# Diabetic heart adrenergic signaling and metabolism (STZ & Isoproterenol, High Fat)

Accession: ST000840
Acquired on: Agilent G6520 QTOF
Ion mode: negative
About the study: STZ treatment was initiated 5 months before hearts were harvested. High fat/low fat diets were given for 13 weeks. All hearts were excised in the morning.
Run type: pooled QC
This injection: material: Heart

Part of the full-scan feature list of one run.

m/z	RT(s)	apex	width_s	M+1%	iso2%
925.467	232	9.9e2	27	-	-
443.123	232	9.8e2	16	-	-
633.460	232	9.7e2	8	-	-
231.200	233	2.0e3	15	-	-
487.307	233	1.8e3	15	-	-
260.234	233	1.6e3	13	-	-
1121.983	233	8.1e2	31	-	-
616.439	234	1.6e3	30	-	-
391.254	234	1.0e3	5	-	-
825.498	234	8.8e2	8	-	-
95.008	235	1.7e3	74	-	-
609.461	235	1.2e3	9	-	-
801.486	236	3.3e3	19	-	-
312.279	236	3.2e3	6	-	-
605.434	236	2.3e3	14	43	-
489.323	236	2.0e3	17	-	-
607.446	236	2.0e3	13	-	-
845.514	236	1.4e3	11	-	-
687.388	236	1.1e3	13	-	-
198.065	236	1.0e3	7	-	-
291.219	237	2.7e3	13	-	-
364.311	237	1.3e3	6	-	-
846.556	237	1.1e3	6	-	-
1138.804	238	2.7e3	13	67	32
318.993	238	1.6e3	45	-	-
486.293	238	1.2e3	17	-	-
443.112	238	1.2e3	6	-	-
802.512	239	2.3e3	9	-	-
736.496	239	1.4e3	22	-	-
762.501	239	1.1e3	21	-	-
363.308	240	3.6e3	19	-	-
818.495	240	3.4e3	62	-	-
379.228	240	3.0e3	13	-	-
481.267	240	2.9e3	11	35	-
493.305	240	1.5e3	11	-	-
362.223	241	1.5e3	18	-	-
1068.816	241	1.5e3	9	-	-
585.463	242	4.4e3	15	45	-
796.497	242	3.7e3	23	-	-
271.221	242	2.8e3	10	-	-
143.027	242	2.8e3	69	-	-
263.225	242	1.9e3	14	-	-
464.307	242	1.8e3	20	-	-
131.026	242	1.8e3	28	-	-
789.515	242	1.8e3	26	-	-
778.529	243	2.1e3	18	-	-
218.024	243	2.0e3	71	-	-
800.528	243	1.9e3	20	-	-
420.292	243	1.7e3	17	-	-
1072.759	243	1.6e3	16	-	-
794.521	243	1.5e3	12	-	-
1186.701	243	1.1e3	16	-	-
821.503	244	4.3e3	26	-	-
337.180	244	4.1e3	12	-	-
588.447	244	3.7e3	19	-	-
822.525	244	2.9e3	32	-	-
744.523	244	2.0e3	10	-	-
824.506	244	1.5e3	17	-	-
587.476	244	1.3e3	15	-	-
418.278	245	3.2e3	16	-	-
802.537	245	2.9e3	10	58	-
101.018	245	2.2e3	38	-	-
491.285	245	2.0e3	18	-	-
804.515	245	1.5e3	20	-	-
750.516	245	1.4e3	25	-	-
784.464	246	4.5e3	20	-	-
373.228	246	1.8e3	12	-	-
642.532	246	1.4e3	24	-	-
685.372	246	1.2e3	26	-	-
186.997	247	3.5e3	9	-	-
592.342	247	2.7e3	22	66	-
1070.758	247	2.1e3	16	74	-
1058.745	247	2.1e3	18	76	-
1066.808	247	2.1e3	16	73	82
299.243	247	2.0e3	13	-	-
443.114	247	1.4e3	12	-	-
589.447	247	1.4e3	19	-	-
597.405	247	1.4e3	5	-	-
823.534	247	1.3e3	12	-	-
161.036	248	3.6e3	38	-	-
788.511	248	2.8e3	36	-	-
826.494	248	2.1e3	29	-	-
834.486	248	1.6e3	40	-	-
1185.696	248	1.5e3	30	-	-
481.284	248	1.4e3	4	-	-
457.263	249	3.2e3	12	-	-
745.478	249	2.7e3	20	48	-
261.210	249	2.4e3	10	-	-
1106.743	249	2.4e3	16	71	-
785.470	249	2.4e3	24	-	-
333.201	249	1.9e3	15	-	-
1034.744	249	1.8e3	16	76	-
202.991	249	1.6e3	8	-	-
1036.758	249	1.6e3	11	-	-
716.497	249	1.5e3	27	-	-
797.500	249	1.4e3	28	-	-
557.434	250	4.3e3	11	39	-
1082.744	250	2.6e3	17	87	-
273.173	250	1.5e3	6	-	-
832.478	250	1.2e3	17	-	-
555.416	250	1.2e3	7	-	-
764.495	250	1.1e3	11	-	-
684.569	250	1.1e3	17	-	-
394.277	251	1.7e3	7	-	-
1198.181	251	1.7e3	8	-	-
149.038	251	1.2e3	13	-	-
593.348	251	8.7e2	7	-	-
533.433	252	1.6e3	6	-	-
349.201	252	1.6e3	5	-	-
313.282	252	1.3e3	14	-	-
335.205	252	1.3e3	6	-	-
1037.763	252	1.1e3	6	-	-
923.465	252	1.0e3	13	-	-
130.182	252	9.1e2	13	-	-
467.297	253	2.7e3	10	35	-
433.264	253	2.1e3	8	-	-
839.520	253	8.8e2	18	-	-
945.601	254	3.3e3	31	63	-
85.024	254	2.9e3	67	-	-
1174.182	254	2.5e3	10	40	-
743.458	254	2.3e3	36	-	-
263.189	254	1.9e3	8	-	-
876.541	254	1.6e3	18	-	-
661.371	254	1.5e3	9	46	-
848.518	254	1.4e3	26	-	-
239.118	254	1.3e3	9	-	-
325.185	254	1.2e3	6	-	-
844.518	254	9.9e2	29	-	-
719.444	254	9.3e2	13	-	-
558.281	254	8.2e2	7	-	-
863.529	254	8.1e2	9	-	-
780.521	254	8.1e2	68	-	-
850.525	255	2.4e3	32	56	59
921.597	255	1.5e3	52	-	-
537.296	255	1.1e3	11	-	-
71.009	256	2.2e3	40	-	-
205.185	256	1.8e3	9	-	-
557.268	257	2.6e3	15	-	-
1172.163	257	9.0e2	6	-	-
272.218	257	8.6e2	14	-	-
535.283	258	3.3e3	16	34	-
198.063	258	2.8e3	26	-	-
533.267	258	1.8e3	17	-	-
877.540	258	8.6e2	10	-	-
773.496	259	2.7e3	27	-	-
124.000	259	2.0e3	35	-	-
174.021	259	1.7e3	10	-	-
219.029	259	1.1e3	16	-	-
922.594	259	1.1e3	37	-	-
359.104	259	1.0e3	12	-	-
210.063	259	9.9e2	13	-	-
271.213	260	4.4e3	9	-	-
346.229	260	1.3e3	21	-	-
176.033	260	1.3e3	24	-	-
717.449	260	1.0e3	14	-	-
447.116	261	4.3e3	14	32	-
255.122	261	3.3e3	16	-	-
211.068	261	2.3e3	58	-	-
573.375	261	1.2e3	20	-	-
138.012	261	1.0e3	7	-	-
1148.166	262	1.4e3	11	38	-
235.158	262	1.4e3	16	-	-
313.213	262	1.3e3	6	-	-
609.351	262	1.3e3	24	-	-
439.270	262	1.2e3	10	-	-
359.101	262	1.0e3	18	-	-
632.469	262	9.6e2	19	-	-
531.253	263	2.6e3	19	38	-
600.211	263	1.7e3	57	52	-
323.239	263	1.4e3	10	-	-
422.212	263	1.0e3	28	-	-
248.161	263	9.2e2	12	-	-
321.227	264	4.3e3	16	24	-
599.209	264	2.7e3	62	-	-
1037.039	264	1.9e3	37	-	-
479.155	264	1.1e3	110	-	-
120.031	264	1.1e3	46	-	-
744.478	264	1.0e3	10	-	-
109.023	265	4.3e3	8	-	-
555.135	265	1.7e3	15	-	-
134.886	265	1.3e3	49	-	-
367.332	265	1.2e3	22	-	-
343.103	265	1.0e3	11	-	-
642.531	266	1.1e3	83	39	-
172.949	266	1.1e3	43	-	-
846.515	266	9.6e2	17	-	-
557.338	266	9.4e2	13	-	-
156.055	267	2.1e3	27	-	-
233.143	267	1.5e3	14	-	-
449.132	267	1.4e3	18	-	-
224.053	267	1.2e3	13	-	-
359.206	268	2.0e3	23	39	-
361.219	268	1.3e3	37	-	-
897.598	268	1.0e3	33	-	-
285.252	268	9.7e2	17	-	-
959.589	269	2.8e3	24	62	-
271.090	269	1.9e3	25	-	-
465.122	269	1.5e3	9	-	-
300.241	269	1.3e3	8	-	-
820.505	269	1.0e3	21	-	-
268.187	270	3.4e3	12	-	-
299.188	271	2.9e3	12	33	-
311.205	271	2.7e3	19	-	-
407.139	271	1.6e3	46	-	-
834.476	271	1.0e3	8	57	-
913.594	271	9.6e2	23	-	-
283.019	272	1.3e3	8	-	-
409.290	273	2.5e3	15	-	-
525.261	273	8.3e2	15	-	-
157.114	274	1.9e3	22	-	-
211.158	274	1.9e3	18	-	-
335.208	274	1.1e3	36	-	-
269.115	275	4.0e3	27	-	-
145.993	275	2.5e3	67	-	-
93.028	275	1.7e3	63	-	-
452.118	275	8.3e2	11	-	-
285.088	276	2.7e3	33	23	-
406.141	277	3.6e3	51	-	-
215.118	277	2.8e3	13	-	-
265.166	277	2.0e3	16	-	-
817.505	278	3.1e3	47	-	-
485.260	278	1.4e3	17	-	-
570.445	278	1.4e3	6	-	-
711.914	278	8.3e2	61	-	-
313.226	278	8.2e2	10	-	-
221.143	279	3.6e3	17	-	-
793.483	279	3.3e3	34	51	-
203.984	279	1.2e3	52	-	-
147.987	279	9.1e2	62	-	-
594.487	279	8.2e2	44	-	-
407.275	280	1.9e3	11	-	-
168.011	281	1.4e3	65	-	-
317.109	281	8.2e2	24	-	-
89.037	282	2.7e3	60	-	-
911.591	283	4.2e3	48	56	-
190.007	283	3.7e3	74	-	-
365.218	283	1.3e3	29	-	-
257.225	283	1.2e3	9	-	-
481.237	283	1.0e3	13	-	-
385.244	283	9.5e2	15	-	-
473.160	284	9.5e2	9	-	-
245.967	284	8.9e2	49	-	-
242.172	285	3.3e3	17	-	-
383.275	285	1.1e3	19	-	-
343.102	286	1.2e3	9	-	-
885.576	286	8.2e2	40	-	-
228.070	287	2.2e3	11	-	-
153.013	288	2.6e3	10	-	-
112.978	288	1.3e3	13	-	-
269.224	290	1.5e3	4	-	-
534.468	290	1.3e3	23	-	-
571.448	290	1.0e3	35	-	-
274.096	290	8.5e2	14	-	-
436.147	291	2.5e3	49	-	-
341.060	292	3.0e3	36	-	-
452.122	292	1.0e3	16	-	-
572.443	292	9.0e2	35	-	-
195.128	293	2.2e3	20	19	-
288.069	293	1.7e3	30	-	-
147.036	294	3.0e3	26	-	-
285.094	295	2.3e3	8	-	-
168.998	295	2.2e3	39	-	-
940.562	295	1.1e3	24	-	-
224.156	295	1.0e3	13	-	-
778.496	296	1.2e3	43	-	-
201.135	296	8.7e2	12	-	-
224.154	297	1.1e3	13	-	-
658.550	297	9.1e2	29	-	-
300.078	297	8.5e2	20	-	-
311.271	298	1.1e3	11	-	-
535.472	298	8.8e2	34	-	-
313.221	298	8.1e2	17	-	-
237.138	299	2.3e3	16	-	-
269.121	299	1.7e3	10	-	-
220.135	299	1.5e3	17	-	-
337.223	299	1.0e3	20	-	-
271.214	300	4.5e3	22	-	-
236.093	300	2.1e3	15	-	-
570.443	300	1.8e3	46	-	-
98.001	300	1.5e3	32	-	-
318.047	300	1.0e3	30	-	-
267.214	300	9.7e2	7	-	-
257.224	301	1.4e3	12	-	-
995.552	301	1.3e3	57	-	-
381.103	301	1.0e3	14	-	-
901.464	301	9.8e2	41	-	-
264.045	301	9.1e2	28	-	-
228.069	303	3.1e3	38	13	-
898.459	303	2.3e3	48	-	-
361.222	303	1.1e3	12	-	-
193.111	303	1.1e3	18	-	-
379.342	303	9.5e2	32	-	-
993.549	304	2.3e3	47	63	-
269.207	304	1.8e3	7	-	-
793.515	304	1.0e3	6	-	-
272.216	304	9.3e2	14	-	-
213.952	305	2.3e3	12	-	-
805.509	305	8.4e2	30	-	-
131.057	306	3.6e3	73	-	-
353.327	306	3.1e3	38	-	-
310.109	306	2.5e3	12	-	-
534.467	306	1.2e3	35	-	-
217.020	306	1.1e3	20	-	-
501.277	307	1.3e3	21	-	-
341.066	308	2.3e3	13	-	-
900.460	308	1.9e3	52	-	-
1088.637	308	1.3e3	54	-	-
287.150	308	9.4e2	13	-	-
311.271	308	8.9e2	11	-	-
97.022	309	1.9e3	27	-	-
899.464	309	1.4e3	53	-	-
354.330	309	9.6e2	39	-	-
380.073	309	8.5e2	8	-	-
473.163	310	2.3e3	53	-	-
269.214	310	1.6e3	6	-	-
170.002	310	1.2e3	64	-	-
474.171	311	1.3e3	52	-	-
380.079	311	1.1e3	21	-	-
264.043	311	9.5e2	16	-	-
188.126	311	8.7e2	17	-	-
241.080	313	1.6e3	61	-	-
271.096	313	1.1e3	16	-	-
301.076	313	1.0e3	35	-	-
183.128	314	1.3e3	20	-	-
1051.029	315	1.7e3	68	41	-
212.055	315	1.5e3	34	-	-
278.207	315	1.2e3	11	-	-
241.201	316	1.6e3	5	-	-
833.599	316	1.0e3	40	-	-
150.032	317	1.2e3	33	-	-
442.115	318	1.1e3	45	-	-
341.066	319	2.0e3	23	-	-
738.513	319	8.5e2	35	-	-
285.091	320	2.3e3	33	-	-
149.038	320	1.3e3	22	-	-
301.201	320	1.1e3	6	-	-
243.113	321	8.3e2	17	-	-
682.565	322	9.2e2	104	-	-
169.113	323	2.0e3	26	-	-
832.596	323	1.8e3	42	-	-
309.196	323	9.2e2	13	-	-
938.962	323	8.3e2	168	-	-
737.507	324	1.8e3	88	-	-
253.132	325	2.0e3	23	26	-
496.142	325	1.1e3	22	-	-
806.510	325	1.0e3	37	-	-
168.998	325	8.8e2	11	-	-
211.990	326	3.1e3	10	13	-
211.121	326	2.1e3	20	-	-
340.994	326	1.1e3	8	-	-
217.018	326	8.5e2	17	-	-
287.150	326	8.4e2	16	-	-
241.195	327	1.2e3	9	-	-
278.208	328	1.1e3	21	-	-
157.227	328	8.6e2	7	-	-
436.083	329	1.8e3	28	-	-
315.239	330	2.9e3	24	-	-
301.202	330	9.9e2	28	-	-
488.226	330	8.7e2	8	-	-
393.354	331	1.1e3	16	-	-
243.184	331	1.0e3	37	-	-
108.013	332	3.5e3	36	-	-
285.086	332	2.5e3	152	-	-
762.551	332	1.0e3	27	-	-
306.038	332	8.9e2	13	-	-
168.007	332	8.4e2	13	-	-
304.038	333	2.3e3	42	-	-
167.097	333	9.0e2	24	-	-
961.605	334	2.6e3	81	69	-
501.222	334	1.2e3	17	-	-
810.477	335	9.7e2	50	63	-
381.083	335	8.1e2	13	-	-
228.119	336	2.3e3	21	-	-
1130.556	336	1.5e3	42	65	-
340.990	336	1.2e3	37	-	-
177.031	336	1.1e3	51	-	-
173.108	337	4.0e3	24	13	-
313.224	338	2.8e3	27	-	-
609.166	338	1.6e3	41	-	-
271.091	338	1.2e3	24	-	-
168.009	338	9.4e2	27	-	-
349.105	338	8.8e2	13	-	-
136.025	339	3.8e3	43	-	-
543.120	339	2.0e3	28	-	-
478.064	339	1.4e3	43	-	-
341.073	339	1.2e3	13	-	-
720.446	339	1.2e3	64	-	-
359.102	339	8.5e2	21	-	-
1074.605	340	2.6e3	38	34	-
834.493	340	1.1e3	10	-	-
443.110	340	1.0e3	36	-	-
557.114	341	4.1e3	32	27	-
1108.577	341	1.7e3	39	-	-
581.207	341	1.3e3	33	41	-
222.077	341	1.2e3	12	-	-
769.515	341	1.1e3	9	-	-
1110.579	341	9.0e2	42	-	-
171.002	341	8.7e2	15	-	-
680.600	341	8.5e2	6	-	-
718.214	342	1.5e3	26	-	-
